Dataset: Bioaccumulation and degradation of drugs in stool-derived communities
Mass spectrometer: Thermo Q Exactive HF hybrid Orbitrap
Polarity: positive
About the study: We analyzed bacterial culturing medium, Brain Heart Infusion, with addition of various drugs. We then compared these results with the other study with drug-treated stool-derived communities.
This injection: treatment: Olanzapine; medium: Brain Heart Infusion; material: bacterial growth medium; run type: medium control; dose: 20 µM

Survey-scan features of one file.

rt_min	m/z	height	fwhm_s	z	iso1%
2.14	140.0898	4.2e6	2	-	-
2.14	357.2285	3.9e6	2	1	20
2.14	83.0496	3.5e6	2	-	-
2.14	324.1455	3.4e6	2	-	-
2.14	195.1606	3.1e6	2	-	-
2.14	344.1817	1.5e6	2	-	-
2.14	207.1130	1.2e6	3	-	-
2.14	67.5473	7.9e5	3	-	-
2.14	137.0710	7.0e5	3	-	-
2.14	305.1325	5.4e5	2	-	-
2.14	67.5485	5.1e5	3	-	-
2.14	159.0918	5.0e5	2	-	-
2.14	364.2230	4.3e5	2	-	-
2.14	304.1767	4.3e6	2	-	-
2.14	224.1757	2.5e6	2	-	-
2.14	297.1267	2.5e6	2	-	-
2.14	118.0977	5.7e5	2	-	-
2.14	269.1497	3.4e5	3	-	-
2.15	294.1673	1.9e6	2	-	-
2.15	183.1128	1.9e6	3	-	-
2.15	528.2487	1.6e6	2	1	42
2.15	326.1711	1.2e6	7	-	-
2.15	202.1550	1.1e6	3	-	-
2.15	790.4126	7.4e5	7	1	59
2.15	754.4494	7.4e5	2	1	45
2.15	273.1447	6.5e5	3	-	-
2.15	266.1023	3.8e5	2	-	-
2.16	293.1721	3.3e6	2	-	-
2.16	257.1008	2.3e6	2	-	-
2.16	304.1656	2.0e6	2	-	-
2.16	335.0435	1.1e6	2	-	-
2.16	550.3356	9.7e5	2	1	36
2.16	214.1072	8.8e5	3	-	-
2.16	273.0746	8.5e5	2	-	-
2.16	217.1545	6.9e5	2	-	-
2.16	680.3980	6.7e5	2	-	-
2.16	346.1608	6.7e5	2	-	-
2.16	497.3445	5.7e5	4	-	-
2.16	253.1183	4.9e5	3	-	-
2.16	273.2176	4.5e5	2	-	-
2.16	157.1337	3.7e5	3	-	-
2.16	326.2075	3.3e5	5	-	-
2.16	725.3984	3.3e6	2	1	47
2.16	235.1877	2.7e6	2	-	-
2.16	234.1125	1.6e6	2	-	-
2.16	76.0761	1.2e6	3	-	-
2.16	235.1408	1.2e6	5	-	-
2.16	117.1025	1.1e6	2	-	-
2.16	513.2684	1.1e6	2	-	-
2.16	549.3398	1.1e6	2	-	-
2.16	673.4036	8.0e5	2	-	-
2.16	479.2867	7.7e5	3	-	-
2.16	374.2759	7.4e5	3	-	-
2.16	546.3267	4.9e5	2	-	-
2.16	170.0812	4.0e5	4	-	-
2.17	524.3444	3.0e6	3	1	31
2.17	581.3663	1.8e6	2	1	28
2.17	229.1548	1.6e6	4	-	-
2.17	173.1285	1.6e6	3	-	-
2.17	657.3971	1.5e6	2	1	21
2.17	126.0663	1.3e6	3	-	-
2.17	399.2599	1.1e6	6	-	-
2.17	422.2400	8.0e5	3	-	-
2.17	158.0965	7.5e5	2	-	-
2.17	507.2089	5.1e5	5	-	-
2.17	421.2421	5.1e5	2	-	-
2.17	414.1876	4.2e5	4	-	-
2.17	224.1506	3.9e5	2	-	-
2.17	728.4340	3.3e5	3	-	-
2.18	386.1684	2.2e6	2	-	-
2.18	631.3199	1.8e6	2	-	-
2.18	282.1562	1.2e6	3	-	-
2.18	433.2448	1.0e6	4	1	22
2.18	107.0705	7.9e5	29	-	-
2.18	401.2759	6.5e5	4	-	-
2.18	732.4656	5.6e5	2	-	-
2.19	393.2358	4.0e6	2	-	-
2.19	276.1708	3.3e6	2	-	-
2.19	360.1949	2.9e6	7	1	24
2.19	221.1033	2.4e6	2	-	-
2.19	315.1916	7.7e5	3	-	-
2.19	413.2755	7.6e5	5	-	-
2.19	60.5460	4.7e5	3	-	-
2.19	724.3999	4.7e5	3	-	-
2.19	145.0972	4.4e5	2	-	-
2.19	220.1082	4.2e5	5	-	-
2.19	60.5469	3.9e5	3	-	-
2.19	289.2236	3.7e5	2	-	-
2.19	213.1234	4.5e6	3	1	10
2.19	229.0642	4.2e6	3	1	7
2.19	207.0877	3.8e6	2	-	-
2.19	303.1062	2.8e6	2	-	-
2.19	638.3875	1.9e6	2	-	-
2.19	181.0972	1.3e6	3	-	-
2.19	378.1660	1.2e6	2	-	-
2.19	210.1601	1.2e6	2	-	-
2.19	548.2579	1.2e6	2	-	-
2.19	259.1653	1.1e6	2	-	-
2.19	305.1498	1.1e6	2	-	-
2.19	225.1598	9.6e5	3	-	-
